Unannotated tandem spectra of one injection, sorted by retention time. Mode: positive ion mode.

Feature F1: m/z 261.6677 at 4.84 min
- +++, >30%: 126.0240
- ++, 10-30%: 143.0879 159.1186 161.1317 189.1649 201.1668 215.1757
- +, <10%: 95.0919 105.0736 107.0837 108.0169 109.1035 119.0869 121.1053 128.0260 131.0847 135.1256 145.1015 147.1209 149.1369 163.1583 169.0999 173.1303 175.1498 185.1308 186.1417 187.1490 199.1436 211.1512 213.1669 227.1770 229.2012 241.2009 253.1995 255.1986 257.2284

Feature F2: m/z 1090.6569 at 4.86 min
- +++, >30%: 522.3246 523.3272 540.3336 558.3447
- ++, 10-30%: 504.3143 524.3220 541.3400 559.3484
- +, <10%: 126.0266 236.0596 255.2047 351.3078 397.3107 505.3190 506.3206 523.2206 525.3300 540.1608 541.2559 542.3424 560.2790 560.3476 561.3511 580.3331

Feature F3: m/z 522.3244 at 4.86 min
- +++, >30%: 126.0245 145.1055 147.1205 159.1206 161.1322 213.1649 227.1811 236.0584 255.2126 323.2692 379.2983 504.3165
- ++, 10-30%: 105.0724 107.0945 121.1042 131.0888 133.1066 139.0746 149.1362 158.1030 163.1478 173.1314 185.1353 187.1504 201.1676 211.1441 215.1813 222.0808 243.2163 248.0947 253.2011 283.2450 351.3018 424.3388 505.3305 522.3198

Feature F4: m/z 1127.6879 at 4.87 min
- +++, >30%: 522.3231 540.3338 558.3462
- ++, 10-30%: 504.3123 516.3125 523.3283 534.3243 559.3480
- +, <10%: 253.1981 262.1149 264.0930 379.2974 502.3023 505.3174 506.3144 517.3157 518.3232 520.3058 521.3088 522.1710 524.3255 535.3285 536.3196 538.3190 541.3370 542.3396 552.3328 553.3355 556.3268 560.3517 562.3198 570.3448 571.3524 574.3278 580.3287 581.3364

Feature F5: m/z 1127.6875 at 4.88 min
- +++, >30%: 522.3240 523.3283 540.3345 558.3434
- ++, 10-30%: 504.3131 516.3138 534.3252 559.3466
- +, <10%: 126.0256 236.0622 262.1102 263.1136 264.0912 271.2020 391.2957 502.3021 505.3145 506.3114 517.3174 520.3035 524.3223 525.3285 535.3244 536.3303 538.3160 541.3369 542.3375 552.3354 553.3384 556.3324 560.3448 570.3482 571.3348 574.3336 580.3296 581.3247

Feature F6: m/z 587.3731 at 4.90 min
- +++, >30%: 262.1114 516.3135
- ++, 10-30%: 109.1040 126.0257 253.1946 254.2016 263.1143 271.2065 391.2962 517.3206 534.3204 535.3308
- +, <10%: 137.0999 145.0983 148.0100 159.1183 169.0999 187.1483 201.1709 211.1501 213.1612 215.1782 225.1604 227.1805 236.0990 251.1831 255.1762 255.2148 264.1277 272.2077 302.1333 363.3027 373.2934 392.3081 518.3125 520.3080

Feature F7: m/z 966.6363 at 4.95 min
- +++, >30%: 522.3228 523.3270
- ++, 10-30%: 504.3127 540.3341 558.3433
- +, <10%: 126.0238 236.0594 264.0906 323.2717 379.2975 397.3082 505.3152 506.3177 524.3239 525.3242 541.3373 542.3333 559.3491 560.3478

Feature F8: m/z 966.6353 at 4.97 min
- +++, >30%: 413.3036 498.3753 499.3779 522.3240
- ++, 10-30%: 236.0611 414.3171 431.3105 504.3140 505.3116 523.3220 540.3339 558.3435
- +, <10%: 126.0230 253.1906 254.1952 323.2755 369.3052 379.2974 414.2850 415.3208 429.3028 432.3249 433.3221 443.3135 445.3217 481.2791 489.3203 498.2641 499.2635 500.3838 523.2545 524.3263 541.2693 541.3354 558.2910 559.3478

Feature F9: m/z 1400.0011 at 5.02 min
- +++, >30%: 413.3037 431.3141 933.6678
- ++, 10-30%: 414.3071 432.3176 449.3246 934.6710
- +, <10%: 157.0882 395.2935 415.3111 433.3208 450.3287 467.3354 468.3378 897.6488 898.6545 915.6581 916.6625 917.6631 935.6753 936.6797

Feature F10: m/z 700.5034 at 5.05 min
- +++, >30%: 413.3033 414.3072 431.3132
- ++, 10-30%: 395.2931 432.3172
- +, <10%: 157.0882 213.1635 215.1783 227.1805 241.1934 253.1957 254.1998 281.2233 285.1846 321.2581 339.2663 351.3018 369.3143 370.3167 377.2794 396.2987 415.3094 433.3204 449.3259

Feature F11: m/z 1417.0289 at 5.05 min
- +++, >30%: 431.3143 484.3618
- ++, 10-30%: 413.3050 485.3651 489.3183 933.6676 934.6755 950.6939
- +, <10%: 414.3080 432.3185 433.3198 449.3268 450.3293 467.3346 468.3429 486.3687 490.3221 915.6600 916.6682 933.5118 935.6747 936.6830 951.6991 952.7081 955.6531 956.6522

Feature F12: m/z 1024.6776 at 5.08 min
- +++, >30%: 522.3223 523.3275 558.3439
- ++, 10-30%: 504.3137 540.3335 559.3514
- +, <10%: 126.0282 236.0607 255.2105 264.0849 323.2723 379.2987 397.3049 413.3040 414.3012 431.3165 457.3241 475.3427 489.3229 490.3241 504.2023 505.3158 506.3169 509.3167 518.3107 520.3087 521.3204 523.1956 524.3242 525.3262 541.3380 542.3424 556.3448 560.3455 561.3237 562.3766

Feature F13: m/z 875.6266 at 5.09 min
- +++, >30%: 355.2599 413.3051 431.3129
- ++, 10-30%: 373.2713 395.2957 414.3064 432.3167
- +, <10%: 157.0889 253.1963 254.2041 285.1814 305.2165 355.1906 356.2632 361.2993 369.3064 370.3130 374.2733 377.2811 379.2976 381.3094 396.2947 397.3159 399.3230 405.2630 406.2592 407.1900 407.2473 415.3133 417.3285 433.3244 449.2874 449.3241 468.3712 489.3147 490.3252

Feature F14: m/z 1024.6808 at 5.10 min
- +++, >30%: 522.3240 523.3255
- ++, 10-30%: 504.3102 520.3123 524.3223 540.3349 558.3424 559.3452
- +, <10%: 126.0225 236.0607 264.0946 379.2994 383.3327 409.3423 413.3051 414.2968 431.3129 475.3277 489.3131 490.3214 502.2979 503.3001 505.3134 506.3204 521.3062 525.3295 538.3115 538.3472 540.2561 541.3433 542.3367 556.3387 558.2283 559.2759 560.3392 561.3474

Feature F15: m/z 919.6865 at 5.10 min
- +++, >30%: 413.2987 431.3138
- ++, 10-30%: 379.2982 381.3145 395.2978 397.3099 398.3129 399.3213 414.3020 415.3175 417.3339 432.3187
- +, <10%: 127.1162 157.0873 253.1975 325.2490 343.2679 361.2783 369.3073 380.3003 382.3160 383.2894 396.2919 400.3257 401.2905 416.3253 431.2361 433.2735 433.3180 449.2752 449.3224 468.3592 469.3689 473.3273 484.3538 489.3143

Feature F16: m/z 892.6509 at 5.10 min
- +++, >30%: 413.3043 431.3173 484.3637
- ++, 10-30%: 373.2779 414.3082 432.3181
- +, <10%: 157.0881 253.1941 271.1957 285.1807 339.2786 355.2622 356.2539 369.3104 370.3151 371.2464 374.2734 395.2946 396.3023 413.1881 415.3068 423.2325 426.3190 427.3223 431.1648 431.2057 432.2290 433.3245 447.3268 449.3229 450.3352 467.3336 468.3329 485.3644 486.3702 489.3195

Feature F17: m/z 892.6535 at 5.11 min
- +++, >30%: 413.3043 414.3096 431.3122
- ++, 10-30%: 355.2631 432.3170 484.3627 485.3668 489.3168
- +, <10%: 157.0871 165.0932 201.1441 253.1976 254.2027 255.2011 356.2665 357.2708 369.3256 370.3221 373.2744 374.2726 395.2941 396.3001 414.2323 415.3104 426.3225 432.2319 433.3146 449.3294 450.3283 451.3344 467.3004 467.3404 468.3412 485.3063 486.3615 522.3210

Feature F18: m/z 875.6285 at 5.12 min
- +++, >30%: 355.2622 413.3023 431.3137
- ++, 10-30%: 157.0893 356.2629 373.2681 379.3007 395.2961 397.3119 405.2612 406.2622 414.3112 415.3159 432.3252 468.3700
- +, <10%: 253.1947 285.1796 333.2456 361.2849 369.3178 374.2636 374.2812 380.2892 381.3158 396.2924 405.2161 407.2374 416.3183 431.2235 433.3142 433.3380 449.3243 450.3357 469.3606 489.3172 490.3139

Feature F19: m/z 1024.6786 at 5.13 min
- +++, >30%: 502.2953 520.3069 522.3237 523.3228 558.3477
- ++, 10-30%: 395.2974 413.3025 431.3144 455.3171 456.3196 489.3143 503.2971 504.3109 505.3169 521.3135 524.3275 538.3204 540.3348 541.3326 559.3456
- +, <10%: 236.0367 236.0627 264.0943 351.3094 369.3097 397.3143 414.3320 427.3332 455.2744 490.3107 520.2454 539.3040 542.3416 556.3135 559.2629 560.3275

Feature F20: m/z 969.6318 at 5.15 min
- +++, >30%: 369.3139 413.3043 431.3149 449.2718
- ++, 10-30%: 351.3026 370.3173 387.3206 414.3058 432.3185 467.2809
- +, <10%: 119.0871 157.0881 211.1461 241.2011 253.1902 339.2735 340.2687 352.3032 367.2857 388.3310 395.2928 396.2973 397.3009 414.2446 415.3170 427.3243 433.3296 449.3232 450.2735 451.2741 468.2842 469.2949 489.3159 501.2869 522.3239 889.6689

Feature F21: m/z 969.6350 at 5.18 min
- +++, >30%: 413.3034 414.3092 431.3145
- ++, 10-30%: 253.1908 351.3042 369.3139 387.3232 413.2252 432.3150 449.2630 467.2847 489.3103
- +, <10%: 157.0882 201.1641 213.1672 215.1850 285.1808 352.3041 370.3151 388.3318 395.2918 396.2806 415.3130 432.2780 439.3162 450.2740 468.2408 468.2834 469.2870 472.3359 490.3237 491.2753 505.2511 518.3303 523.2855 558.3223

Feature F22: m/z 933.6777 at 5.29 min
- +++, >30%: 395.2923 413.3038 414.3044 431.3137 466.3512
- ++, 10-30%: 396.2979 432.3162 467.3550 471.3072 484.3442 489.3256
- +, <10%: 157.0863 253.1932 255.2181 285.1932 321.2536 351.3063 395.2010 397.3026 413.1833 414.2609 415.3025 416.3339 427.3326 433.3256 449.3199 450.3413 464.3155 468.3583 472.2998 484.2403 485.2809 485.3438 487.2958 487.3393 490.3384

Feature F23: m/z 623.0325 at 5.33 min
- +++, >30%: 477.9869 540.0037 558.0154 623.0328
- ++, 10-30%: 331.9524 393.9681 413.9745 415.9713 455.9886 475.9915 541.0114
- +, <10%: 168.0045 204.9759 245.9384 268.9831 269.9406 287.9478 289.9439 290.9272 291.9401 309.9518 311.9489 329.9587 333.9347 351.9559 352.9399 353.9510 373.9668 391.9764 395.9665 457.9839 478.9828 559.0169

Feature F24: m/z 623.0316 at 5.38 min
- +++, >30%: 477.9872 540.0055 558.0159 623.0298
- ++, 10-30%: 289.9442 331.9531 393.9722 413.9762 415.9718 455.9874 475.9949 541.0095
- +, <10%: 125.9952 204.9765 247.9329 269.9380 274.9347 287.9507 290.9310 291.9376 311.9496 329.9593 333.9489 351.9601 352.9449 353.9542 354.9422 373.9604 393.9056 395.9639 411.9814 414.9661 416.9673 457.9852 478.9884 559.0196

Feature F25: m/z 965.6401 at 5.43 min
- +++, >30%: 463.2865 481.2967
- ++, 10-30%: 401.3394 413.3039 464.2892 482.3018
- +, <10%: 201.1568 215.1700 241.2039 365.3157 383.3287 384.3393 385.3407 395.2929 396.2930 402.2982 402.3380 414.3014 431.3111 432.3013 441.3491 449.3299 459.3593 463.1912 465.2883 481.1804 483.3027 484.3694 489.3191 502.2808 517.3133 518.3334 540.3079 547.3373 548.3552 573.2869

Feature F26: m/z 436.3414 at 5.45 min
- +++, >30%: 239.1796 347.2742 365.2820 366.2874 383.2894
- ++, 10-30%: 143.0871 145.1031 158.0817 159.1205 169.1042 173.1336 183.1224 185.1309 187.1510 195.1181 197.1337 201.1579 211.1492 213.1653 223.1528 225.1650 231.1757 240.1860 251.1840 257.1880 265.1920 277.1947 281.2224 283.2087 291.2098 293.2257 297.2257 309.2171 348.2773 384.2939
- +, <10%: 323.2374

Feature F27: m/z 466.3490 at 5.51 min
- +++, >30%: 104.1116 145.1028 147.1153 157.0907 161.1359 173.1361 184.0758 189.1633 201.1661 215.1767 227.1799 253.1981 255.2085 281.2258 395.2932 397.3119 413.3066 415.3228
- ++, 10-30%: 107.0890 133.0988 143.0934 149.1316 159.1162 171.1193 175.1496 185.1360 187.1487 203.1827 213.1678 225.1656 229.1935 241.1978 251.1723 351.3085 369.3049 396.2892

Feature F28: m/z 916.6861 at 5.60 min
- +++, >30%: 395.2923 413.3034 415.3188 466.3501
- ++, 10-30%: 396.2955 397.3082 414.3078 416.3225 433.3294 467.3545 468.3656 471.3057
- +, <10%: 157.0880 253.1941 255.2124 267.2036 323.2749 341.2844 342.2879 377.2780 379.2949 398.3130 417.3232 431.3145 432.3209 434.3325 449.3226 451.3403 452.3473 469.2906 469.3708 472.3050 473.3242

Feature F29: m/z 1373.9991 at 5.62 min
- +++, >30%: 473.3221
- ++, 10-30%: 474.3268 923.6595
- +, <10%: 415.3207 468.3664 469.3735 471.3065 475.3301 924.6643 925.6685

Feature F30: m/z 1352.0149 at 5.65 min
- +++, >30%: 415.3188 416.3217 433.3304
- ++, 10-30%: 397.3069 434.3330 451.3376
- +, <10%: 157.0911 341.2833 365.2798 395.3041 398.3148 413.2987 416.1873 417.3264 433.2052 435.3394 450.3345 451.2479 452.3521 453.3471 455.2986 468.3668 471.3015 473.3144 474.3249 489.3127 883.6835 884.6805 901.4366 901.6819 902.5579 902.6820 903.6442 903.6899

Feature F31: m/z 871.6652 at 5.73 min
- +++, >30%: 367.2969 385.3078
- ++, 10-30%: 349.2871 368.3001 386.3110 397.3070 415.3184
- +, <10%: 113.0999 187.1487 213.1658 227.1797 239.1823 241.1939 253.1949 255.2100 257.1904 279.2088 295.2399 350.2915 363.3022 365.3152 369.3062 381.3130 383.3288 387.3156 395.2924 398.3110 399.3189 403.3161 404.3230 413.3013 416.3210 417.3305 421.3331 438.3551 452.3695

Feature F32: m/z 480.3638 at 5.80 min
- +++, >30%: 155.1082 184.0741 253.1947 255.2112 409.3086
- ++, 10-30%: 104.1113 109.1037 137.1006 147.1199 159.1192 161.1348 213.1664 254.1987 256.2121 271.2052 273.2227 410.3139 427.3215
- +, <10%: 99.0834 124.9994 133.1028 135.1204 145.1051 157.1008 171.1171 173.1313 175.1423 199.1520 201.1690 211.1473 215.1830 225.1678 227.1750 239.1780 335.2787 428.3214

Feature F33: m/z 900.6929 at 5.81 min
- +++, >30%: 367.2989 385.3079 409.3075 427.3177
- ++, 10-30%: 155.1091 255.2098 273.2216 349.2914 368.3040 386.3144 397.3138 403.3179 410.3109 428.3235 480.3632 485.3167
- +, <10%: 253.1961 256.2131 271.2085 274.2240 350.2882 363.3047 369.2921 381.3122 404.3242 411.3128 413.3043 415.3197 421.3336 429.3248 431.3139 438.3578 443.3123 445.3226 481.3712 482.3719

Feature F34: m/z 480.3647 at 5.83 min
- +++, >30%: 155.1075 184.0728 253.1950 255.2094 409.3090
- ++, 10-30%: 104.1098 107.0882 109.1029 125.0004 137.0977 145.1008 147.1185 159.1190 161.1313 173.1345 199.1509 201.1629 211.1472 213.1632 215.1798 227.1843 239.1812 254.1927 256.2108 271.2054 273.2200 410.3077 427.3204
- +, <10%: 99.0811 175.1497 185.1364 231.1799 241.1956 274.2263 367.2787 411.3298

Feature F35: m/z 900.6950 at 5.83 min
- +++, >30%: 367.2938 381.3130 385.3055 397.3060 399.3222 400.3237 409.3079 415.3177 417.3372 427.3172 428.3221 480.3615
- ++, 10-30%: 155.1074 253.1958 255.2111 271.2000 273.2188 349.2838 368.3041 382.3189 386.3120 398.3156 403.3199 410.3204 413.2976 416.3271 418.3091 418.3396 421.3273 435.3444 436.3542 438.3456 466.3506 468.3723 481.3304 485.3252

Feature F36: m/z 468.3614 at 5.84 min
- +++, >30%: 104.1104 184.0741 397.3061
- ++, 10-30%: 105.0737 121.1044 125.0046 133.1038 135.1181 145.1036 157.0958 159.1190 161.1330 171.1164 173.1368 175.1521 199.1537 213.1622 215.1802 227.1761 253.1947 255.2057 281.2254 395.2876 398.3073 413.3043 415.3180
- +, <10%: 119.0889 131.0822 143.0860 160.1277 185.1315 201.1575 241.1959 381.3106 466.3210 466.3502

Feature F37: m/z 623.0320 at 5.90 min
- +++, >30%: 477.9865 540.0049 558.0185 623.0314
- ++, 10-30%: 331.9502 351.9619 393.9705 413.9766 415.9727 455.9883 475.9921 541.0114
- +, <10%: 125.9951 204.9729 269.9409 287.9485 289.9412 290.9215 291.9371 329.9598 332.9383 333.9481 349.9626 353.9565 371.9737 373.9645 395.9685 457.9827 478.9714

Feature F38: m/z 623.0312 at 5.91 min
- +++, >30%: 477.9843 540.0060 558.0182 623.0344
- ++, 10-30%: 331.9561 351.9598 393.9691 413.9755 415.9701 455.9916 475.9943 541.0068
- +, <10%: 125.9933 245.9401 269.9360 287.9442 289.9432 291.9422 309.9504 311.9503 329.9602 333.9518 352.9430 353.9539 371.9684 373.9635 391.9716 395.9693 456.9863 457.9868 478.9817 559.0193

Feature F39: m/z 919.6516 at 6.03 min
- +++, >30%: 482.3585
- ++, 10-30%: 104.1098 483.3625
- +, <10%: 105.1134 184.0764 438.2988 445.2651 484.3637 504.3423 505.3496

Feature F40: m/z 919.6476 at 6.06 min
- +++, >30%: 104.1104 482.3568 483.3593
- ++, 10-30%: 104.0932 184.0749 438.2989 445.2668 480.3401 484.3616 504.3430
- +, <10%: 266.2830 284.2924 351.2997 369.3110 381.3155 386.3153 397.2766 399.2813 399.3282 401.3337 409.3028 414.3097 438.2311 439.3195 443.2581 446.2690 460.2804 465.2948 482.2384 483.2816 485.3575 499.3468 502.3093 503.3231 505.3213 505.3594

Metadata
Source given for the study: animalia
Instrument: maXis
Preparation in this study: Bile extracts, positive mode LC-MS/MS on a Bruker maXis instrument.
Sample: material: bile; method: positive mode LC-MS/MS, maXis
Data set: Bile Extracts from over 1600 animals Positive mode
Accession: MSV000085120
